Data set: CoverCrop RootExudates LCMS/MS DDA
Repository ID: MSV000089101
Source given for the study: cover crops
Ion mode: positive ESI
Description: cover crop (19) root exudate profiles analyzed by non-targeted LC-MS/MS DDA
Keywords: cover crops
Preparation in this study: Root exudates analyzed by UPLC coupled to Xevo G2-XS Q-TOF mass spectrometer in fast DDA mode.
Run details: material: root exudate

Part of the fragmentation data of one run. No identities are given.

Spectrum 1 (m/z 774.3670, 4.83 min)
407.222|146; 411.261|154; 438.241|7221; 439.245|4802
440.252|533; 442.182|241; 629.629|319; 714.360|394
715.367|216; 742.348|1985; 743.341|371; 743.364|521
774.374|9999

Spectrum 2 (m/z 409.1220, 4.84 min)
93.073|5524; 100.113|5524; 114.095|8163; 121.106|8808
151.047|6973; 166.051|8288; 169.065|5391; 177.107|7235
179.115|6839; 191.120|5391; 203.188|5262; 213.080|6973
237.121|5391; 243.124|8022; 244.201|6706; 265.161|6839
267.158|5129; 279.141|6315; 279.212|5129; 292.138|5582
293.133|5129; 303.159|5965; 321.123|6049; 331.185|7102
350.232|5262; 387.258|6839; 391.172|8942; 391.258|9999

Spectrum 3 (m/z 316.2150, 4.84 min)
93.074|395; 97.063|486; 104.108|9999; 105.110|1156
105.120|679; 133.092|495; 147.120|413; 151.049|440
159.115|1142; 170.070|1522; 170.091|367; 171.073|569
177.131|981; 195.139|413; 199.123|449; 215.195|468
219.168|569; 230.089|1172; 231.092|798; 233.071|422
234.162|560; 235.151|431; 239.166|404; 247.759|504
271.145|404; 271.187|367; 298.196|413; 299.097|367

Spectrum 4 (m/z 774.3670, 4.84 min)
247.181|263; 247.190|238; 438.240|9135; 439.245|4423
440.239|537; 440.259|631; 682.326|232; 714.356|243
742.333|984; 742.356|1996; 743.325|210; 743.354|737
774.370|9999

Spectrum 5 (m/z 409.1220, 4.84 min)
120.078|4656; 128.070|3765; 146.062|4160; 166.091|4358
183.154|3862; 212.016|6636; 217.193|5745; 228.044|5249
233.117|4160; 234.072|3765; 238.198|3664; 265.105|5942
266.221|4257; 278.159|4257; 310.111|4556; 328.192|3664
334.070|3564; 335.242|3564; 338.190|7128; 347.193|8716
349.210|4257; 355.247|7128; 366.239|9999; 373.210|3564
391.079|4556; 392.176|3862; 392.223|5745; 392.249|3765

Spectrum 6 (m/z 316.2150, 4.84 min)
81.072|221; 83.047|201; 93.075|293; 104.107|9999
105.069|316; 105.107|281; 105.113|341; 107.083|451
119.082|206; 125.066|241; 135.112|216; 142.137|376
149.131|219; 149.140|1476; 151.111|276; 153.086|216
159.114|462; 170.068|714; 170.077|886; 171.082|329
177.128|216; 184.085|241; 230.094|321; 231.049|236
239.166|1019; 240.174|206; 257.177|236; 316.220|337

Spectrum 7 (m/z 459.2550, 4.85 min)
86.097|9994; 132.102|1609; 132.110|502; 137.059|1134
138.062|789; 157.133|1604; 165.134|566; 185.127|806
185.139|498; 203.132|466; 203.139|1456; 211.142|674
211.151|1496; 229.157|832; 239.139|9999; 239.152|2868
240.141|1120; 247.181|523; 249.193|471; 257.151|2822
258.147|438; 290.197|489; 300.200|420; 419.138|438
423.245|446; 442.217|798; 442.268|669; 459.249|2531

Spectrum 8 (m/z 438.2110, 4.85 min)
121.106|882; 183.158|741; 204.065|3877; 204.073|2602
212.137|441; 232.146|574; 238.097|474; 238.221|3842
247.176|665; 247.186|725; 248.197|407; 251.085|724
256.228|9999; 290.215|383; 303.164|940; 322.181|874
349.199|441; 356.161|867; 357.119|499; 367.210|632
377.260|366; 383.122|416; 402.234|1120; 420.232|438
421.213|433; 421.287|449; 421.334|558; 438.208|874

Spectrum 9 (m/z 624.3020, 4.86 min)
110.062|702; 125.106|743; 159.041|682; 166.050|867
217.095|682; 239.057|743; 247.192|1260; 270.156|991
312.165|764; 322.239|702; 344.207|826; 353.166|1239
362.183|1177; 377.363|826; 381.212|846; 419.105|1198
421.285|1074; 454.233|1094; 461.180|743; 477.274|867
486.658|723; 517.870|867; 574.264|806; 606.281|1301
606.318|1528; 607.269|764; 607.306|2230; 624.305|9999

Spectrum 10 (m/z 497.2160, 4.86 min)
67.060|1293; 86.101|1714; 97.112|1321; 127.050|1798
147.080|1742; 166.052|1236; 168.153|1742; 172.070|2612
211.142|1293; 225.048|1714; 225.090|1461; 247.181|3315
289.054|1629; 291.188|1433; 293.071|1517; 303.170|2163
329.102|1854; 329.151|1349; 334.206|2079; 420.237|2641
420.257|1323; 423.244|1428; 435.199|1545; 437.143|3398
456.252|9999; 457.257|7543; 457.271|3361; 480.224|2895

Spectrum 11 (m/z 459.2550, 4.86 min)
86.097|9999; 104.115|1082; 126.055|2467; 132.105|4250
137.061|1114; 138.059|1424; 173.093|814; 182.080|646
185.130|1185; 193.143|1174; 199.160|1748; 203.140|3210
208.077|946; 211.146|1437; 229.056|767; 239.137|8847
239.150|3767; 240.155|829; 257.149|2008; 328.193|994
343.134|982; 382.256|1365; 414.123|671; 416.251|659
441.217|2778; 441.267|1209; 442.134|599; 459.256|4011

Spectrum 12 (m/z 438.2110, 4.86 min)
120.080|364; 143.077|322; 173.020|246; 204.062|609
204.072|702; 215.048|246; 230.044|263; 238.215|2951
238.235|532; 256.229|9999; 263.125|292; 268.104|263
277.101|298; 296.228|310; 297.044|369; 297.111|257
309.131|287; 349.202|369; 357.226|304; 379.204|287
392.238|257; 402.040|328; 420.235|276; 420.289|917
420.305|254; 421.235|304; 421.267|831; 438.207|1103

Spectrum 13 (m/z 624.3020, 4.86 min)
129.103|3984; 199.079|3984; 207.071|5842; 215.106|3716
248.183|3674; 285.103|7433; 325.037|4159; 363.216|3894
390.127|4427; 430.173|3894; 444.199|3541; 492.229|3716
496.114|7348; 505.236|3688; 510.159|4427; 519.237|4692
520.300|4159; 528.208|5397; 537.327|3629; 561.180|3541
563.153|3894; 565.443|3806; 592.288|9999; 606.309|6993
606.393|3984; 607.192|3721; 607.280|5932; 617.271|5132

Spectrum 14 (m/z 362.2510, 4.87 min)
72.080|876; 72.085|912; 84.086|908; 105.071|721
112.110|1352; 112.118|1206; 121.068|907; 135.083|1072
138.091|1145; 178.124|805; 189.128|827; 199.115|844
216.140|1046; 217.122|772; 246.188|1377; 260.201|924
273.198|5605; 274.173|1306; 274.191|3231; 275.184|947
287.217|1385; 288.198|1370; 291.209|5105; 292.213|827
344.272|9999; 345.257|9208; 346.256|1623; 362.247|753

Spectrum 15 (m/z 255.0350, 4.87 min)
91.057|2941; 98.096|1677; 117.067|2006; 121.029|1971
128.067|1765; 129.069|2560; 137.019|3149; 137.027|9830
138.027|2236; 142.080|1649; 149.018|1971; 152.061|2531
152.071|1648; 153.071|6592; 157.063|2729; 169.064|1706
173.071|1589; 181.059|4223; 181.070|9838; 199.074|9544
199.084|5735; 203.160|3265; 213.053|2765; 214.075|2618
227.071|9999; 237.053|3994; 238.077|2952; 238.218|3236

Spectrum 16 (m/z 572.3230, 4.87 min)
116.073|1306; 120.085|2339; 133.070|771; 183.147|1576
183.159|1586; 211.142|2829; 215.142|1467; 217.133|2112
219.150|1855; 240.041|3188; 240.051|2553; 245.133|6093
275.072|822; 344.199|9999; 344.220|1143; 345.205|2978
345.215|1332; 358.216|7348; 359.213|1529; 395.788|834
429.287|7035; 430.303|1037; 457.281|6650; 458.288|1701
459.261|2617; 482.730|784; 555.288|1024; 555.324|759

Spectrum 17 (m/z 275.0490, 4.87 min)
91.060|5000; 95.084|3135; 96.083|3898; 105.071|3984
117.071|2289; 119.082|3645; 122.101|3307; 123.113|2627
126.098|2203; 128.061|4153; 134.097|2544; 149.108|9999
149.117|5773; 156.098|2797; 161.065|5045; 168.068|2458
183.031|2544; 186.063|2882; 187.077|2713; 187.126|2544
189.005|3390; 194.118|3135; 218.030|2627; 221.130|4322
228.175|3052; 233.173|2797; 247.109|2289; 260.055|8703

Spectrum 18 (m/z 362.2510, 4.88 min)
72.081|1021; 84.081|885; 112.110|1565; 112.116|1290
129.142|2121; 135.079|1889; 138.098|1010; 139.100|1845
166.117|825; 175.117|960; 189.127|843; 192.137|921
206.157|865; 245.172|872; 246.176|814; 246.194|1097
256.180|934; 273.197|7064; 274.181|6610; 287.214|1912
287.227|1256; 291.200|1925; 291.213|4961; 292.216|1103
344.272|9999; 345.251|7634; 345.266|6499; 346.254|1023

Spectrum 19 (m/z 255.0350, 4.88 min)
55.058|1444; 81.042|1232; 91.056|1587; 97.074|2464
105.038|1337; 117.034|1598; 128.058|2156; 128.065|1929
129.066|1690; 129.072|1508; 137.021|7389; 137.103|1258
145.034|1337; 152.062|2307; 152.078|1652; 153.066|2687
153.073|2919; 157.069|2076; 169.114|1835; 173.077|2123
181.069|9999; 182.070|2265; 199.064|1555; 199.075|6245
209.067|1310; 210.068|2385; 227.074|7731; 237.050|1252

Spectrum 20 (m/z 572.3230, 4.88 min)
121.085|886; 192.139|958; 198.188|1012; 211.137|1755
211.148|3344; 217.119|940; 217.134|1085; 240.040|1482
240.051|1104; 245.127|3757; 245.140|2035; 344.198|9003
344.213|2976; 345.201|1465; 358.215|5439; 358.228|2430
359.222|2423; 393.041|976; 429.288|4836; 429.303|1808
430.281|999; 430.299|1618; 430.320|940; 457.287|9999
459.254|1319; 529.163|1139; 536.372|1282; 554.265|1211

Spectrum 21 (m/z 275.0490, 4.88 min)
84.082|3436; 97.070|3534; 105.070|8282; 109.076|3132
110.095|3031; 120.941|3534; 121.033|4141; 128.060|5051
131.082|3031; 131.094|9999; 135.083|3132; 137.103|3636
158.082|3031; 161.100|3031; 177.101|4647; 188.105|3132
193.075|4748; 194.126|6363; 198.076|3838; 198.141|3233
201.126|3335; 211.059|4242; 215.108|9801; 227.141|3436
231.101|5051; 235.063|3132; 258.165|3031; 258.191|5959

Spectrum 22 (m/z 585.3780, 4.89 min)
86.099|565; 101.071|1930; 130.064|301; 132.099|677
184.076|390; 184.084|352; 185.167|1310; 206.087|276
213.162|2981; 214.153|635; 214.162|1506; 224.142|444
225.123|684; 242.151|1977; 243.133|330; 270.145|305
341.221|9999; 342.224|1288; 342.242|314; 355.222|545
355.236|2231; 355.257|384; 356.217|496; 356.231|488
373.246|824; 383.235|1050; 437.277|507; 454.307|1954

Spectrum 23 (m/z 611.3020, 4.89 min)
177.170|3136; 193.162|3201; 235.196|2880; 255.150|6720
259.178|3009; 275.093|3136; 347.182|2815; 352.233|3263
386.293|3009; 406.221|5535; 438.152|2815; 447.063|3328
450.098|2688; 454.188|3712; 454.251|4863; 507.281|2688
523.417|2944; 534.179|2688; 568.230|3201; 579.289|5056
580.258|5569; 580.285|9999; 585.192|2688; 585.365|8578
593.278|4912; 593.299|5136; 594.167|3328; 594.324|6777

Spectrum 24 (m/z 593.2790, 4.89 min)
159.043|751; 211.143|1975; 221.159|787; 227.182|647
295.107|821; 315.187|874; 337.353|804; 343.120|996
364.669|787; 380.221|716; 385.190|682; 386.178|716
417.207|979; 470.156|804; 473.281|856; 494.149|664
531.312|821; 535.744|804; 547.322|751; 561.271|9999
562.267|2768; 562.285|2795; 562.309|1958; 564.187|664
575.293|3408; 576.297|1992; 576.357|874; 593.276|4533

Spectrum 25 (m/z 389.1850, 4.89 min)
91.062|370; 100.113|337; 110.102|411; 114.095|329
116.047|332; 145.106|1290; 167.099|444; 172.042|3706
187.093|419; 187.151|329; 204.066|9999; 205.074|1019
207.070|493; 215.155|362; 221.192|345; 234.070|370
240.201|402; 269.199|518; 273.198|337; 290.149|693
313.968|453; 320.235|452; 329.238|485; 347.164|535
348.166|846; 349.165|521; 369.188|345; 372.270|445

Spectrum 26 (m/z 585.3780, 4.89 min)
101.072|3508; 101.076|1472; 129.075|690; 132.101|491
133.105|398; 185.167|1972; 213.166|4111; 214.157|1554
242.152|1767; 243.152|665; 257.180|404; 313.104|410
313.226|497; 318.130|540; 341.220|9999; 342.223|1162
355.233|1671; 355.249|1032; 356.223|959; 356.244|810
373.241|394; 373.259|882; 383.230|423; 409.288|469
454.301|1391; 454.316|627; 455.317|609; 567.307|432

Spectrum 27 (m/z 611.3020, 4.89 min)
86.103|975; 149.058|1094; 184.071|1273; 229.099|816
247.176|1054; 280.136|915; 305.174|1731; 308.099|776
325.047|975; 343.137|856; 360.267|776; 406.212|2229
408.246|1094; 437.704|1075; 452.371|776; 468.179|875
521.164|796; 522.852|1194; 525.240|796; 569.254|776
569.347|1035; 580.253|935; 580.278|2089; 593.295|1314
594.252|796; 594.298|1552; 604.208|895; 611.300|9999

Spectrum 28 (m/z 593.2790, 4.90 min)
115.080|714; 133.098|745; 133.112|729; 201.133|790
210.153|593; 245.102|790; 277.081|608; 281.163|942
339.219|760; 396.197|608; 408.198|729; 420.261|593
433.714|653; 438.190|745; 447.738|608; 480.571|608
490.331|668; 493.599|1306; 503.842|927; 511.117|942
515.250|1413; 533.275|957; 561.274|9999; 562.273|2370
562.295|1200; 575.283|3032; 576.183|684; 576.292|947

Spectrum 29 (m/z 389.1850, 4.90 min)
86.095|570; 105.038|475; 113.121|503; 116.074|389
138.095|484; 144.047|608; 149.063|598; 159.120|551
163.114|389; 167.089|427; 172.037|1463; 172.046|2546
173.038|446; 173.051|427; 200.110|427; 203.106|427
204.066|9999; 205.069|1708; 246.081|437; 257.156|465
277.141|456; 278.184|532; 290.174|408; 308.159|657
348.251|408; 349.168|513; 357.141|608; 372.266|1005

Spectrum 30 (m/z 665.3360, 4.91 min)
166.088|1040; 187.144|1088; 187.155|1745; 201.123|1808
215.138|3676; 223.103|1629; 223.114|1124; 229.117|3855
242.094|1417; 286.142|1608; 312.154|9999; 317.125|1178
330.166|7973; 336.195|4052; 415.265|1564; 425.231|1765
425.245|5517; 437.244|3452; 437.257|1492; 438.250|1766
443.250|1305; 443.267|1671; 482.259|1847; 486.330|1257
500.274|2085; 501.278|1766; 647.272|1050; 665.330|2054
